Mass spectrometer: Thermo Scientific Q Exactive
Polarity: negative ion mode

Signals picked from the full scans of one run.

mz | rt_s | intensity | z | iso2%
245.103 | 382 | 7.0e4 | - | -
165.040 | 382 | 6.2e4 | - | -
191.092 | 382 | 4.4e4 | - | -
164.035 | 382 | 4.2e4 | - | -
122.061 | 382 | 3.7e4 | - | -
338.998 | 382 | 3.3e4 | - | -
218.006 | 382 | 2.0e5 | 1 | -
118.023 | 382 | 2.0e5 | - | -
141.072 | 382 | 1.0e5 | - | -
130.051 | 382 | 6.6e4 | - | -
94.972 | 382 | 4.4e4 | - | -
149.046 | 382 | 4.2e4 | - | -
163.040 | 382 | 3.6e4 | - | -
159.066 | 383 | 2.6e5 | - | -
92.975 | 383 | 1.1e5 | - | -
233.103 | 383 | 7.0e4 | - | -
275.114 | 383 | 3.6e4 | - | -
259.119 | 383 | 1.4e5 | - | -
143.046 | 383 | 1.0e5 | - | -
72.009 | 383 | 9.4e4 | - | -
213.015 | 383 | 6.4e4 | - | -
309.068 | 383 | 5.5e4 | - | -
146.054 | 383 | 4.0e4 | - | -
173.118 | 383 | 3.1e4 | - | -
227.065 | 384 | 3.0e5 | 1 | -
182.921 | 384 | 2.5e5 | - | -
234.976 | 384 | 1.7e5 | - | -
203.092 | 384 | 6.9e4 | - | -
116.044 | 384 | 6.4e4 | - | -
217.108 | 384 | 5.8e4 | - | -
122.025 | 384 | 5.6e4 | - | -
291.145 | 384 | 5.5e4 | - | -
177.040 | 384 | 5.4e4 | - | -
273.134 | 384 | 4.7e4 | - | -
249.047 | 384 | 4.4e4 | - | -
198.061 | 384 | 4.1e4 | - | -
125.036 | 384 | 3.7e4 | - | -
350.045 | 384 | 3.2e4 | - | -
289.039 | 384 | 3.1e4 | - | -
127.051 | 384 | 2.5e5 | - | -
